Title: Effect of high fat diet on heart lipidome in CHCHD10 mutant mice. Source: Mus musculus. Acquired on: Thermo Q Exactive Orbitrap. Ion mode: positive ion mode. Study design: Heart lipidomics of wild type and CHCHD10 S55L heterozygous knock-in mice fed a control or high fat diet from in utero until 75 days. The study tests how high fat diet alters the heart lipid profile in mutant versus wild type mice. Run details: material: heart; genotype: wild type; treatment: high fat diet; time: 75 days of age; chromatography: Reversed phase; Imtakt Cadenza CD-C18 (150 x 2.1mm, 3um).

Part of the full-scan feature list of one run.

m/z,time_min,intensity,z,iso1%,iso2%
783.5728,22.56,5.4e5,-,-,-
720.6859,22.56,4.4e5,-,-,-
920.3102,22.57,6.6e6,1,93,86
1054.2952,22.57,1.2e6,1,88,76
781.6136,22.57,7.8e5,1,63,-
812.6107,22.57,7.5e5,-,-,-
664.5854,22.57,6.8e5,-,-,-
1006.7842,22.57,6.8e5,1,68,-
637.5578,22.57,3.9e5,-,-,-
777.5597,22.57,3.6e5,-,-,-
610.5395,22.57,3.6e5,-,-,-
1187.7504,22.59,1.0e6,1,70,-
617.5127,22.61,4.2e6,1,38,10
851.4827,22.61,1.6e6,1,60,-
1169.7393,22.61,1.5e6,1,80,-
876.7999,22.61,5.5e5,-,-,-
395.3518,22.61,5.3e5,-,-,-
874.7850,22.61,4.4e5,-,-,-
337.2733,22.63,4.3e6,1,22,-
833.4717,22.63,4.1e6,1,45,-
787.6676,22.63,4.0e6,1,45,16
816.7045,22.63,1.9e6,1,28,-
813.6859,22.63,1.8e6,-,-,-
782.6843,22.63,1.3e6,1,49,-
787.6042,22.63,1.3e6,-,-,-
802.6868,22.63,9.2e5,-,-,-
759.6337,22.63,8.0e5,-,-,-
712.6320,22.63,6.3e5,-,-,-
762.5986,22.63,4.7e5,-,-,-
908.7356,22.63,4.6e5,-,-,-
634.5409,22.65,3.1e6,-,-,-
788.6151,22.65,2.9e6,-,-,-
850.4984,22.65,2.8e6,-,-,-
781.4580,22.65,2.2e6,1,35,-
1034.8156,22.65,1.6e6,1,59,22
367.3206,22.65,1.0e6,1,13,-
754.6508,22.65,9.7e5,1,54,-
728.6522,22.65,8.9e5,-,-,-
370.4042,22.65,8.7e5,1,27,-
660.5575,22.65,3.9e5,-,-,-
633.5808,22.67,3.0e6,1,50,-
808.7023,22.67,1.8e6,1,62,-
369.3360,22.67,1.0e6,-,-,-
651.5891,22.67,6.8e5,-,-,-
370.3393,22.67,4.8e5,-,-,-
813.6171,22.67,3.8e5,-,-,-
607.5646,22.69,4.0e6,1,47,-
720.6498,22.69,3.7e6,1,50,15
341.3046,22.69,2.5e6,1,28,-
784.6420,22.69,1.6e6,1,61,-
676.6572,22.69,8.6e5,1,50,-
869.7222,22.69,7.2e5,-,-,-
1180.9106,22.69,5.9e5,1,87,-
658.6468,22.69,5.2e5,1,64,-
1051.8419,22.69,4.8e5,1,61,-
620.7064,22.71,4.1e6,1,53,10
685.6117,22.71,3.9e6,1,50,13
702.6382,22.71,2.8e6,1,39,-
587.5044,22.71,1.6e6,1,47,-
635.5443,22.71,1.5e6,-,-,-
1014.7870,22.71,7.2e5,1,65,-
639.6487,22.71,6.5e5,-,-,-
875.7260,22.71,5.8e5,-,-,-
383.3302,22.71,4.6e5,-,-,-
900.7412,22.71,4.6e5,-,-,-
387.2889,22.71,3.7e5,-,-,-
591.5708,22.73,1.3e6,1,57,-
614.6224,22.73,9.7e5,1,39,-
682.6702,22.73,8.2e5,1,48,-
895.7386,22.73,5.3e5,1,54,-
737.0575,22.73,4.1e5,-,-,-
724.7348,22.73,3.9e5,-,-,-
675.5360,22.73,3.8e5,-,-,-
651.5346,22.75,2.9e6,1,48,-
737.7480,22.75,2.1e6,1,51,14
751.7648,22.75,1.8e6,1,58,16
609.5816,22.75,1.8e6,1,52,-
565.5540,22.75,1.5e6,1,40,-
694.6799,22.75,1.4e6,1,47,-
855.7433,22.75,1.2e6,1,52,-
708.6973,22.75,1.1e6,-,-,-
934.8047,22.75,1.1e6,1,71,-
583.5671,22.75,1.1e6,1,46,-
613.5176,22.75,6.8e5,1,33,-
722.6270,22.75,5.7e5,1,45,-
629.5861,22.75,4.8e5,-,-,-
310.3102,22.75,4.1e5,-,-,-
742.6132,22.75,4.0e5,-,-,-
608.6327,22.77,1.8e6,1,39,13
661.6120,22.77,1.8e6,1,45,-
678.6392,22.77,9.0e5,1,51,-
917.7990,22.77,7.9e5,-,-,-
865.7671,22.77,6.8e5,-,-,-
881.7581,22.77,6.1e5,1,70,-
696.6133,22.77,6.1e5,-,-,-
548.4740,22.77,6.0e5,-,-,-
712.6813,22.77,4.2e5,-,-,-
672.6264,22.77,3.3e5,-,-,-
994.3291,22.79,5.7e6,1,96,95
1032.8200,22.79,2.4e6,1,68,-
884.7333,22.79,1.4e6,-,-,-
932.7887,22.79,1.3e6,1,68,-
891.7833,22.79,1.3e6,-,-,-
1128.3143,22.79,9.3e5,1,109,96
617.5839,22.79,7.2e5,1,45,-
652.6238,22.79,5.5e5,1,57,-
907.7770,22.79,5.4e5,-,-,-
923.7687,22.79,5.4e5,1,78,-
626.6065,22.79,4.6e5,-,-,-
997.7811,22.79,3.9e5,-,-,-
822.7164,22.79,3.5e5,1,64,-
1043.8215,22.79,3.4e5,-,-,-
945.7436,22.79,3.3e5,-,-,-
872.7103,22.81,2.8e6,1,65,-
760.6438,22.81,1.7e6,1,58,-
635.5956,22.81,1.6e6,1,49,-
340.2924,22.81,4.4e5,-,-,-
1058.8311,22.83,1.4e6,1,83,-
853.4930,22.83,5.7e5,-,-,-
824.5999,22.83,3.4e5,-,-,-
834.7170,22.84,1.9e6,1,59,-
786.6595,22.84,1.7e6,-,-,-
886.7473,22.84,1.6e6,1,66,-
861.7361,22.84,1.5e6,-,-,-
708.6486,22.84,1.1e6,1,53,-
835.4860,22.84,9.7e5,1,55,-
1028.8016,22.84,9.4e5,1,72,-
796.7007,22.84,9.2e5,1,61,-
1171.7524,22.84,6.3e5,1,70,-
852.5150,22.84,5.8e5,-,-,-
704.6907,22.84,5.7e5,1,51,-
937.7677,22.84,4.6e5,-,-,-
699.5940,22.84,3.8e5,-,-,-
384.4197,22.84,3.5e5,-,-,-
1189.7638,22.84,3.4e5,-,-,-
861.5025,22.84,3.3e5,-,-,-
682.6341,22.86,1.2e6,1,44,19
910.7490,22.86,7.7e5,1,84,-
636.5544,22.86,7.4e5,-,-,-
1054.8183,22.86,5.7e5,1,67,-
645.5436,22.86,4.2e5,-,-,-
828.6492,22.88,3.6e6,1,57,19
806.5691,22.88,3.2e6,-,-,-
810.6578,22.88,8.2e5,1,56,-
944.7400,22.88,4.7e5,-,-,-
832.5826,22.88,3.5e5,-,-,-
860.7324,22.90,2.2e6,-,-,-
936.7643,22.90,5.6e5,-,-,-
726.6958,22.90,3.8e5,-,-,-
770.6661,22.90,3.8e5,-,-,-
772.6812,22.90,3.8e5,-,-,-
646.6483,22.92,1.8e6,1,45,20
892.7172,22.92,1.7e6,1,66,27
754.6703,22.92,1.7e6,1,46,-
653.6621,22.92,1.1e6,1,25,-
1182.9272,22.92,7.9e5,1,84,-
794.6191,22.92,7.5e5,-,-,-
653.5486,22.92,6.8e5,1,45,-
746.6636,22.92,4.9e5,1,64,-
661.9510,22.92,4.1e5,-,-,-
853.5179,22.92,3.9e5,-,-,-
936.8167,22.92,3.8e5,-,-,-
736.6438,22.94,4.7e6,1,67,25
1068.3480,22.94,3.9e6,1,101,98
664.6597,22.94,2.8e6,1,52,11
696.6858,22.94,9.4e5,1,53,-
1034.8152,22.94,8.4e5,1,77,-
782.6437,22.94,8.4e5,1,68,-
836.6762,22.94,8.3e5,1,52,-
663.9489,22.94,3.8e5,1,67,-
962.7790,22.94,3.3e5,-,-,-
762.6596,22.96,3.9e6,1,55,-
711.6300,22.96,2.5e6,1,45,-
684.6131,22.96,1.8e6,-,-,-
615.5340,22.96,1.8e6,1,45,-
713.6433,22.96,1.5e6,1,50,-
730.6695,22.96,1.2e6,1,56,-
728.6535,22.96,1.0e6,-,-,-
889.7095,22.96,5.2e5,1,53,-
622.6488,22.96,5.0e5,-,-,-
883.7741,22.96,4.6e5,-,-,-
810.6003,22.98,3.8e6,1,53,-
710.6288,22.98,3.2e6,-,-,-
687.6274,22.98,2.8e6,1,49,-
786.5999,22.98,2.3e6,-,-,-
810.7173,22.98,1.9e6,1,66,-
871.7347,22.98,1.7e6,-,-,-
838.6928,22.98,1.5e6,-,-,-
893.7971,22.98,1.4e6,-,-,-
704.6545,22.98,1.4e6,-,-,-
532.4111,22.98,1.2e6,-,-,-
912.7639,22.98,1.2e6,1,71,-
1004.8040,22.98,1.0e6,1,41,-
862.6924,22.98,7.9e5,-,-,-
338.3412,22.98,7.6e5,-,-,-
769.5566,22.98,7.1e5,-,-,-
1188.7519,22.98,7.0e5,-,-,-
549.4872,22.98,6.8e5,-,-,-
837.6185,22.98,6.7e5,-,-,-
601.4667,22.98,6.4e5,-,-,-
785.6603,22.98,3.6e5,-,-,-
941.7935,22.98,3.3e5,-,-,-
836.7322,23.00,3.4e6,1,53,26
722.6647,23.00,3.2e6,1,55,-
809.4903,23.00,2.2e6,-,-,-
269.2260,23.00,1.4e6,-,-,-
866.7786,23.00,1.2e6,1,49,-
939.7846,23.00,7.8e5,-,-,-
969.8361,23.00,6.2e5,-,-,-
857.7571,23.00,5.6e5,1,54,-
1042.8199,23.02,2.9e6,1,60,25
696.6498,23.02,2.3e6,1,45,-
914.7259,23.02,1.1e6,-,-,-
385.2733,23.02,5.0e5,-,-,-
577.5192,23.04,3.2e6,-,-,-
482.3342,23.04,1.8e6,-,-,-
597.5390,23.04,1.8e6,-,-,-
381.2422,23.04,1.7e6,-,-,-
440.2877,23.04,1.4e6,-,-,-
407.3667,23.04,7.5e5,-,-,-
739.5665,23.06,5.8e6,1,67,-
838.6675,23.06,5.0e6,-,-,-
599.5533,23.06,5.0e6,1,59,-
495.3464,23.06,5.0e6,1,39,-
545.5081,23.06,4.6e6,1,44,-
796.5541,23.06,4.0e6,-,-,-
465.4453,23.06,3.6e6,-,-,-
589.4253,23.06,3.5e6,-,-,-
549.3933,23.06,3.2e6,1,53,-
1142.3663,23.06,2.5e6,-,-,-
796.5693,23.06,2.5e6,-,-,-
453.2997,23.06,2.2e6,-,-,-
643.4720,23.06,2.1e6,1,35,-
585.5391,23.06,2.1e6,1,34,-
319.1902,23.06,2.0e6,-,-,-
731.5747,23.06,1.7e6,-,-,-
381.3511,23.06,1.7e6,-,-,-
285.2574,23.06,1.5e6,-,-,-
401.2690,23.06,1.2e6,-,-,-
359.2215,23.06,7.9e5,-,-,-
345.2057,23.06,7.4e5,-,-,-
333.2054,23.06,6.2e5,-,-,-
303.1586,23.06,4.8e5,-,-,-
575.4091,23.08,6.4e6,1,27,-
373.2368,23.08,5.4e6,1,14,-
331.1899,23.08,5.4e6,1,17,-
727.5656,23.08,5.3e6,1,62,-
685.5194,23.08,5.1e6,1,60,-
507.3464,23.08,5.0e6,1,39,-
631.4713,23.08,4.8e6,1,42,-
796.7083,23.08,4.3e6,-,-,-
387.2525,23.08,4.1e6,1,40,-
413.2679,23.08,4.0e6,-,-,-
862.7476,23.08,3.7e6,-,-,-
409.3823,23.08,3.7e6,-,-,-
1143.3660,23.08,3.7e6,1,61,50
833.5842,23.08,3.6e6,1,78,-
563.4097,23.08,3.1e6,1,52,-
427.2839,23.08,3.0e6,-,-,-
395.3669,23.08,3.0e6,-,-,-
477.4451,23.08,2.8e6,-,-,-
630.5530,23.08,2.7e6,-,-,-
463.4294,23.08,2.6e6,-,-,-
341.3200,23.08,2.5e6,-,-,-
263.1275,23.08,1.9e6,-,-,-
313.2887,23.08,1.9e6,-,-,-
355.2266,23.08,1.9e6,-,-,-
367.3358,23.08,1.9e6,-,-,-
469.3316,23.08,1.8e6,-,-,-
339.3042,23.08,1.8e6,-,-,-
725.5484,23.08,1.7e6,-,-,-
371.2217,23.08,1.7e6,-,-,-
796.7304,23.08,1.6e6,-,-,-
273.2573,23.08,1.5e6,-,-,-
251.1277,23.08,7.5e5,-,-,-
421.3827,23.08,6.8e5,-,-,-
423.3980,23.08,6.3e5,-,-,-
325.2888,23.08,6.2e5,-,-,-
327.3042,23.10,5.0e6,1,26,-
617.4555,23.10,4.6e6,1,56,-
439.2839,23.10,4.0e6,-,-,-
481.3306,23.10,4.0e6,-,-,-
888.7647,23.10,3.7e6,1,74,-
521.3623,23.10,3.5e6,1,40,-
823.6573,23.10,2.9e6,1,81,-
611.5549,23.10,2.3e6,-,-,-
475.4294,23.10,2.2e6,-,-,-
781.6124,23.10,2.1e6,1,78,-
657.4875,23.10,2.0e6,1,67,-
493.3304,23.10,2.0e6,-,-,-
915.7821,23.10,1.6e6,-,-,-
353.3198,23.10,1.5e6,-,-,-
478.4487,23.10,1.5e6,-,-,-
826.6683,23.10,7.5e5,-,-,-
435.3981,23.10,7.4e5,-,-,-
271.2418,23.10,7.0e5,-,-,-
449.4137,23.10,6.8e5,-,-,-
315.3045,23.10,6.7e5,-,-,-
543.4914,23.10,6.0e5,-,-,-
259.2418,23.12,2.1e6,-,-,-
637.6124,23.12,1.4e6,-,-,-
355.3356,23.12,1.3e6,-,-,-
863.7521,23.14,1.9e6,-,-,-
619.6009,23.14,1.8e6,-,-,-
938.7793,23.14,1.8e6,-,-,-
1018.8200,23.14,1.4e6,-,-,-
950.7332,23.14,1.2e6,-,-,-
678.6762,23.14,1.2e6,-,-,-
299.2731,23.14,1.1e6,-,-,-
914.7792,23.16,2.9e6,-,-,-
689.6433,23.16,1.8e6,1,45,-
765.5780,23.16,1.1e6,-,-,-
593.5863,23.16,1.0e6,-,-,-
611.5969,23.16,8.1e5,-,-,-
750.5586,23.16,7.8e5,-,-,-
788.6755,23.18,4.4e6,1,62,-
966.7540,23.18,1.7e6,1,49,-
1044.8335,23.18,8.4e5,-,-,-
636.6652,23.18,7.9e5,-,-,-
645.6173,23.18,6.7e5,-,-,-
680.6551,23.18,6.2e5,-,-,-
648.7375,23.20,6.6e6,1,47,11
890.7230,23.20,3.6e6,1,55,-
810.6000,23.20,2.7e6,-,-,-
531.4076,23.20,2.6e6,-,-,-
337.2733,23.20,1.8e6,-,-,-
663.6279,23.20,1.4e6,1,32,-
579.5254,23.20,8.8e5,-,-,-
965.7981,23.20,7.1e5,-,-,-
622.6142,23.20,6.1e5,-,-,-
660.9521,23.20,3.5e5,-,-,-
575.5029,23.22,6.5e6,1,43,-
838.6926,23.22,2.7e6,-,-,-
815.6957,23.22,2.4e6,-,-,-
940.7385,23.22,1.3e6,-,-,-
706.6701,23.22,1.1e6,1,58,-
647.4584,23.22,9.2e5,1,48,-
776.6751,23.22,9.1e5,1,38,-
710.6652,23.22,8.7e5,-,-,-
994.8219,23.22,7.5e5,1,58,-
383.3302,23.22,6.9e5,-,-,-
587.5398,23.22,5.8e5,-,-,-
654.6386,23.22,5.4e5,-,-,-
750.6603,23.22,5.1e5,-,-,-
1082.8500,23.22,4.9e5,-,-,-
616.5374,23.22,4.8e5,-,-,-
663.9490,23.22,4.4e5,-,-,-
633.6374,23.22,4.4e5,-,-,-
668.6173,23.22,4.1e5,-,-,-
550.6283,23.22,4.1e5,-,-,-
662.5717,23.22,3.5e5,-,-,-
864.7065,23.23,5.1e6,1,66,-
842.7098,23.23,3.5e6,1,38,18
940.7946,23.23,1.5e6,1,75,-
794.6450,23.23,1.4e6,-,-,-
635.5408,23.23,1.2e6,1,23,-
1187.7509,23.23,9.2e5,1,110,86
784.5839,23.23,5.3e5,-,-,-
651.6481,23.23,4.9e5,-,-,-
824.7322,23.23,4.7e5,-,-,-
960.8578,23.23,4.1e5,1,62,-
624.5064,23.23,3.6e5,-,-,-
992.7696,23.25,6.1e6,1,69,-
1032.8347,23.25,5.2e6,1,68,-
1018.7822,23.25,1.7e6,1,84,-
811.6027,23.25,1.2e6,-,-,-
792.5531,23.25,1.1e6,1,50,-
724.7164,23.25,1.0e6,1,68,-
806.5693,23.25,1.0e6,-,-,-
836.6136,23.25,9.3e5,1,44,-
782.5701,23.25,8.6e5,1,70,-
835.6026,23.25,8.4e5,-,-,-
385.2734,23.25,7.3e5,-,-,-
808.5823,23.25,6.0e5,-,-,-
636.6282,23.25,5.5e5,-,-,-
974.8723,23.25,5.3e5,-,-,-
618.5132,23.25,5.1e5,-,-,-
522.5608,23.25,4.8e5,-,-,-
614.5716,23.25,4.1e5,-,-,-
995.3301,23.25,3.6e5,2,121,-
623.6164,23.25,3.4e5,-,-,-
738.6599,23.27,4.7e6,1,58,-
838.7482,23.27,2.4e6,1,70,15
712.6445,23.27,2.1e6,1,67,21
997.8674,23.27,1.1e6,1,74,29
894.8094,23.27,8.2e5,-,-,-
631.5625,23.27,7.7e5,-,-,-
848.7687,23.27,7.0e5,-,-,-
758.7016,23.27,6.6e5,-,-,-
834.7166,23.27,6.4e5,1,68,-
341.3047,23.27,5.1e5,-,-,-
956.8033,23.27,4.8e5,1,68,-
398.4354,23.27,4.5e5,-,-,-
736.6796,23.27,4.5e5,-,-,-
769.5569,23.27,4.3e5,-,-,-
742.6788,23.27,4.3e5,-,-,-
867.7783,23.27,4.2e5,-,-,-
681.6937,23.27,4.1e5,-,-,-
878.7233,23.27,3.7e5,-,-,-
942.7534,23.29,5.5e6,1,67,-
